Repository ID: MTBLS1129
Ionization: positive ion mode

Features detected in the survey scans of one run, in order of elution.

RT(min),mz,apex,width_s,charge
0.33,496.813,2.3e4,1,-
0.33,292.849,2.3e4,1,-
0.33,342.863,2.3e4,1,-
0.33,462.866,1.8e4,1,-
0.33,124.922,1.6e4,1,-
0.33,387.008,1.5e4,1,-
0.33,662.738,1.5e4,1,-
0.33,390.951,1.5e4,1,-
0.33,402.982,1.4e4,1,-
0.33,306.988,1.3e4,1,-
0.33,714.753,1.3e4,1,-
0.33,444.799,1.3e4,1,-
0.33,219.083,1.2e4,1,-
0.33,528.762,1.0e4,1,-
0.33,594.751,1.0e4,1,-
0.33,260.899,9.8e3,1,-
0.33,614.816,8.3e3,1,-
0.33,319.020,5.9e3,1,-
0.33,197.101,5.4e3,2,-
0.33,622.925,5.3e3,1,-
0.33,530.857,4.7e3,1,-
0.33,179.091,3.2e3,2,-
0.34,213.077,1.9e4,2,-
0.34,203.933,1.7e4,2,-
0.34,291.978,1.3e4,1,-
0.34,214.851,9.2e3,1,-
0.34,414.004,6.3e3,2,-
0.34,156.886,3.0e3,2,-
0.34,398.033,3.0e3,2,-
0.35,180.904,9.4e3,2,-
0.35,380.912,5.4e3,1,-
0.35,110.071,2.2e4,2,-
0.35,185.959,1.9e4,2,-
0.35,137.071,1.6e4,2,-
0.35,369.030,1.5e4,2,-
0.35,385.004,1.1e4,1,-
0.35,169.987,1.1e4,2,-
0.35,162.958,1.1e4,2,-
0.35,321.895,1.0e4,2,-
0.35,399.148,9.8e3,1,-
0.35,189.136,9.2e3,1,-
0.35,305.920,7.8e3,2,-
0.35,514.342,7.5e3,2,-
0.35,484.870,7.3e3,1,-
0.35,157.108,5.1e3,1,-
0.35,341.990,3.9e3,2,-
0.35,527.906,3.9e3,1,-
0.35,169.060,3.8e3,1,-
0.36,332.959,2.0e4,1,-
0.36,320.979,1.8e4,3,-
0.36,336.951,1.5e4,3,-
0.36,495.933,1.4e4,1,-
0.36,511.911,1.2e4,1,-
0.36,483.951,1.2e4,2,-
0.36,367.141,1.1e4,1,-
0.36,445.994,9.5e3,1,-
0.36,467.975,9.4e3,2,-
0.36,125.000,9.3e3,2,-
0.36,331.201,8.5e3,2,-
0.36,430.016,7.4e3,1,-
0.36,304.163,7.2e3,2,-
0.36,290.149,7.0e3,2,-
0.36,435.993,6.5e3,2,-
0.36,353.055,5.9e3,1,-
0.36,301.190,5.8e3,2,-
0.36,417.248,5.8e3,1,-
0.36,630.948,5.1e3,2,-
0.36,499.926,5.0e3,2,-
0.36,305.002,5.0e3,3,-
0.36,513.906,4.7e3,2,-
0.36,642.930,4.5e3,1,-
0.36,497.931,4.3e3,1,-
0.36,244.168,3.5e3,1,-
0.36,614.972,3.3e3,2,-
0.36,331.072,3.1e3,1,-
0.36,413.124,2.9e3,2,-
0.36,84.044,2.4e4,2,-
0.36,159.077,2.0e4,2,-
0.36,527.076,1.5e4,1,-
0.36,511.101,1.3e4,2,1
0.36,315.205,8.1e3,3,-
0.36,373.034,5.8e3,2,-
0.36,311.023,5.0e3,2,-
0.36,908.279,4.0e3,2,-
0.36,549.055,3.4e3,1,-
0.36,300.996,3.4e3,2,-
0.36,357.060,3.3e3,2,-
0.36,441.853,3.2e3,2,-
0.36,565.032,3.2e3,2,-
0.36,377.979,3.0e3,3,-
0.37,381.082,1.9e4,2,1
0.37,126.022,1.7e4,2,-
0.37,344.089,1.2e4,3,-
0.37,365.109,1.1e4,2,-
0.37,340.023,1.1e4,2,-
0.37,114.066,9.9e3,2,-
0.37,746.220,6.6e3,2,-
0.37,255.068,5.3e3,2,-
0.37,335.076,4.9e3,2,-
0.37,300.062,4.1e3,3,-
0.37,409.000,4.1e3,3,-
0.37,461.964,3.5e3,2,-
0.37,219.050,2.9e3,1,-
0.37,274.093,1.8e4,3,1
0.37,129.065,1.7e4,2,-
0.37,204.153,1.3e4,1,-
0.37,568.192,5.7e3,2,-
0.37,471.331,5.5e3,2,-
0.37,730.247,5.3e3,2,-
0.37,262.103,5.0e3,2,-
0.37,171.151,3.5e3,3,-
0.37,359.927,3.0e3,5,-
0.38,332.098,2.2e4,2,-
0.38,465.056,2.1e4,2,-
0.38,90.055,2.0e4,2,-
0.38,292.108,1.1e4,2,-
0.38,584.166,9.0e3,2,1
0.38,449.081,6.2e3,2,-
0.38,283.985,5.4e3,7,-
0.38,381.964,5.2e3,3,-
0.38,422.110,5.0e3,2,-
0.38,138.054,4.9e3,3,-
0.38,705.192,4.8e3,2,-
0.38,310.115,4.2e3,2,-
0.38,450.166,3.6e3,1,-
0.38,298.055,3.6e3,1,-
0.38,171.148,3.5e3,2,-
0.38,467.056,3.4e3,1,-
0.38,228.978,7.0e3,2,-
0.38,317.196,6.1e3,2,-
0.38,488.265,4.9e3,3,-
0.38,359.203,4.2e3,3,-
0.38,273.657,4.1e3,2,-
0.38,689.217,3.5e3,2,-
0.39,247.044,2.4e4,3,-
0.39,542.373,2.0e4,1,1
0.39,345.216,1.9e4,2,-
0.39,324.060,1.8e4,2,-
0.39,346.043,1.6e4,2,-
0.39,263.018,1.2e4,3,-
0.39,329.197,8.3e3,2,1
0.39,546.305,7.8e3,2,-
0.39,373.221,6.7e3,2,-
0.39,374.221,5.3e3,2,-
0.39,384.001,4.7e3,2,-
0.39,369.251,4.5e3,3,1
0.39,787.245,4.1e3,2,-
0.39,399.972,4.0e3,2,-
0.39,771.274,3.8e3,2,-
0.39,388.231,3.7e3,2,-
0.39,346.214,3.7e3,4,-
0.39,431.241,3.5e3,3,-
0.39,390.236,3.3e3,2,-
0.39,424.004,3.0e3,4,-
0.40,188.129,2.4e4,2,-
0.40,112.050,2.0e4,2,-
0.40,386.242,1.9e4,2,-
0.40,137.047,1.8e4,2,-
0.40,152.057,1.7e4,2,-
0.40,347.029,1.7e4,2,-
0.40,363.003,1.6e4,2,-
0.40,360.227,1.5e4,2,-
0.40,402.023,1.2e4,2,-
0.40,370.055,1.2e4,2,-
0.40,499.122,1.1e4,2,-
0.40,176.126,1.1e4,2,-
0.40,228.081,1.1e4,2,-
0.40,461.274,1.0e4,1,-
0.40,387.014,1.0e4,2,-
0.40,541.306,8.9e3,2,-
0.40,272.173,8.9e3,2,-
0.40,416.251,8.5e3,1,-
0.40,276.123,8.3e3,2,-
0.40,314.085,7.5e3,2,-
0.40,430.240,7.2e3,2,-
0.40,187.110,6.9e3,2,-
0.40,375.224,6.3e3,2,1
0.40,271.154,6.2e3,2,-
0.40,325.046,6.0e3,2,-
0.40,402.241,5.9e3,2,-
0.40,384.983,5.4e3,2,-
0.40,385.132,5.2e3,2,-
0.40,231.101,5.2e3,2,-
0.40,429.257,5.2e3,2,-
0.40,125.070,5.0e3,1,-
0.40,293.948,4.4e3,3,-
0.40,306.134,4.2e3,2,-
0.40,418.266,4.1e3,1,-
0.40,245.115,4.1e3,2,-
0.40,400.955,4.0e3,2,-
0.40,408.014,4.0e3,2,-
0.40,441.115,3.8e3,1,-
0.40,484.121,3.8e3,2,-
0.40,537.078,3.6e3,2,-
0.40,238.039,3.6e3,2,-
0.40,483.995,3.5e3,2,-
0.40,303.205,3.5e3,1,-
0.40,212.093,3.5e3,2,-
0.40,315.061,3.4e3,2,-
0.40,173.092,3.4e3,2,-
0.40,473.279,3.3e3,1,-
0.40,88.021,3.1e3,2,-
0.40,194.048,3.1e3,2,-
0.40,405.211,1.6e4,2,-
0.40,386.031,1.3e4,2,-
0.40,277.103,1.0e4,2,-
0.40,192.160,1.0e4,2,-
0.40,166.086,8.5e3,2,-
0.40,172.133,8.1e3,2,-
0.40,271.687,7.2e3,2,-
0.40,275.936,7.2e3,3,-
0.40,483.297,5.2e3,2,-
0.40,234.908,4.7e3,6,-
0.40,332.889,3.6e3,3,-
0.40,139.086,3.3e3,1,-
0.41,207.986,3.5e3,9,-
0.41,136.932,2.2e4,9,-
0.41,204.380,1.3e4,1,-
0.41,145.050,1.1e4,2,-
0.42,193.931,8.4e3,8,1
0.42,254.011,3.7e3,2,-
0.42,161.982,7.2e3,6,-
0.42,265.023,5.5e3,7,-
0.42,202.041,4.2e3,3,-
0.42,261.948,3.3e3,6,-
0.43,296.068,9.5e3,6,-
0.43,270.955,7.4e3,3,-
0.43,179.991,4.8e3,10,-
0.43,147.113,4.0e3,6,-
0.43,204.997,8.6e3,8,-
0.43,218.151,3.5e3,3,-
0.44,229.158,4.1e3,5,-
0.44,218.986,1.0e4,3,-
0.45,113.034,3.1e3,3,-
0.45,223.965,4.5e3,8,-
0.46,218.983,1.0e4,8,-
0.46,646.045,5.6e3,6,-
0.47,236.995,4.3e3,4,-
0.47,172.977,3.3e3,5,-
0.47,232.013,6.1e3,4,-
0.47,218.151,3.0e3,6,1
0.48,223.008,5.3e3,4,-
0.48,330.075,3.8e3,4,-
0.48,123.040,5.0e3,7,-
0.48,112.007,3.1e3,5,-
0.49,236.073,8.7e3,9,-
0.49,363.001,8.3e3,3,-
0.50,347.027,9.7e3,3,-
0.50,325.046,4.9e3,3,-
0.50,422.031,4.8e3,3,-
0.50,404.020,4.4e3,5,-
0.51,255.003,4.4e3,2,-
0.51,381.006,4.2e3,3,-
0.51,156.041,4.0e3,3,-
0.51,460.972,3.5e3,3,1
0.51,159.969,8.6e3,6,-
0.51,214.918,6.7e3,6,-
0.52,203.036,6.8e3,3,-
0.52,194.155,1.2e4,1,-
0.52,77.040,1.2e4,2,-
0.52,88.022,8.4e3,1,-
0.53,202.039,8.9e3,3,-
0.53,125.071,3.4e3,3,-
0.53,196.984,5.2e3,2,-
0.54,186.112,1.8e4,2,-
0.54,189.124,9.6e3,2,-
0.54,370.050,7.8e3,2,-
0.54,259.134,7.6e3,2,2
0.54,386.240,5.7e3,2,-
0.54,606.118,4.7e3,2,1
0.54,343.207,4.0e3,4,-
0.54,360.223,3.1e3,2,-
0.54,324.058,1.5e4,2,-
0.54,402.019,1.2e4,2,-
0.54,362.009,8.6e3,4,-
0.54,228.081,7.5e3,2,-
0.54,517.259,6.8e3,2,1
0.54,172.132,6.0e3,2,-
0.54,287.979,5.6e3,2,-
0.54,499.988,5.1e3,2,-
0.54,304.158,5.0e3,2,-
0.54,499.116,4.5e3,2,-
0.54,420.021,4.1e3,2,-
0.54,368.996,3.9e3,3,-
0.54,421.044,3.4e3,2,-
0.54,350.071,3.4e3,2,-
0.54,416.244,3.2e3,2,-
0.54,403.030,3.2e3,2,-
0.54,459.979,3.0e3,2,-
0.55,226.961,1.7e4,3,-
0.55,386.042,1.1e4,1,-
0.55,192.159,1.0e4,2,-
0.55,387.005,9.2e3,2,-
0.55,371.036,8.3e3,2,-
0.55,247.054,8.2e3,2,-
0.55,405.009,4.7e3,3,-
0.55,484.975,4.4e3,2,-
0.55,461.052,4.3e3,2,-
0.55,277.032,4.3e3,3,-
0.55,154.034,4.2e3,3,-
0.55,193.928,3.6e3,3,-
0.55,446.038,3.3e3,3,-
0.55,244.971,3.3e3,2,-
0.55,113.964,2.0e4,268,1
0.55,237.027,1.7e4,2,-
0.55,170.012,1.7e4,3,-
0.55,110.009,1.5e4,9,-
0.55,201.006,1.3e4,2,-
0.55,278.054,1.1e4,2,-
0.55,110.974,1.1e4,3,-
0.55,234.028,8.6e3,2,-
0.55,166.086,8.5e3,2,-
0.55,139.018,8.4e3,7,-
0.55,297.014,3.9e3,2,-
0.55,173.008,3.5e3,2,-
0.55,428.029,3.3e3,4,-
0.56,346.996,1.3e4,2,-
0.56,220.023,4.5e3,3,-
0.56,290.134,4.5e3,2,-
0.56,167.509,4.1e3,3,-
0.56,229.049,3.2e3,2,-
0.56,204.380,2.2e4,2,-
0.56,145.048,1.4e4,3,-
0.56,271.687,7.3e3,2,-
0.56,441.108,5.8e3,2,-
0.56,144.102,5.6e3,3,-
0.56,393.001,5.1e3,3,-
0.56,158.504,4.0e3,3,-
0.57,302.969,7.5e3,3,-
0.57,285.981,3.7e3,2,-
0.57,96.044,6.3e3,2,-
0.57,135.029,4.1e3,4,-
0.57,368.022,3.2e3,4,-
0.57,249.046,3.0e3,3,-
0.59,330.071,2.4e4,3,1
0.59,310.089,1.9e4,3,-
0.59,265.023,1.8e4,4,-
0.59,324.046,1.2e4,2,-
0.59,444.008,1.0e4,3,-
0.59,233.059,9.7e3,3,-
0.59,300.010,5.0e3,3,-
0.59,291.068,3.6e3,4,-
0.59,203.149,3.6e3,6,-
0.59,482.074,2.0e4,2,1
0.59,193.002,1.8e4,3,-
0.59,328.534,1.3e4,2,2
0.59,173.521,8.0e3,3,-
0.59,120.019,6.2e3,3,-
0.59,653.122,5.1e3,2,-
0.59,320.545,3.5e3,2,-
0.59,401.060,3.4e3,3,-
0.59,260.516,3.2e3,2,-
0.59,269.522,3.0e3,3,-
0.60,272.967,2.0e4,3,-
0.60,357.036,1.8e4,2,1
0.60,205.021,1.7e4,3,-
0.60,409.002,1.4e4,2,1
0.60,137.898,1.3e4,1,-
0.60,311.031,9.7e3,2,-
0.60,295.064,8.8e3,3,1
0.60,236.970,8.2e3,2,-
0.60,156.019,7.2e3,2,2
0.60,670.073,4.4e3,2,1
0.60,216.017,3.7e3,2,-
0.60,341.059,3.0e3,2,1
0.60,237.989,1.4e4,3,-
0.60,374.025,1.0e4,2,-
0.60,117.518,7.8e3,3,-
0.60,222.007,7.4e3,3,-
0.60,239.006,5.3e3,2,-
0.60,108.512,4.1e3,3,-
0.60,94.040,3.5e3,3,-
0.60,327.001,3.1e3,2,-
0.61,499.028,1.0e4,3,-
0.61,126.523,3.3e3,3,-
0.62,166.071,3.2e3,3,-
0.62,362.993,4.4e3,6,-
0.63,347.025,1.0e4,6,-
0.63,422.027,1.0e4,4,-
0.63,213.014,7.5e3,4,-
0.63,229.155,1.1e4,4,1
0.63,404.015,9.6e3,9,1
0.63,258.943,4.4e3,4,-
0.64,218.980,4.1e3,17,-
0.65,257.979,3.1e3,3,-
0.65,247.044,3.1e3,5,-
0.65,162.007,3.1e3,3,-
0.66,282.119,1.8e4,3,-
0.66,150.077,6.6e3,3,-
0.67,405.208,1.8e4,3,-
0.67,386.025,3.7e3,3,-
0.67,298.044,3.5e3,6,-
0.67,223.032,1.9e4,3,-
0.67,202.517,7.1e3,6,-
0.67,232.035,5.3e3,5,-
0.67,320.945,3.6e3,5,-
0.67,427.047,3.0e3,5,-
0.67,208.063,3.0e3,3,-
0.68,236.992,2.3e4,4,1
0.68,250.093,1.2e4,4,1
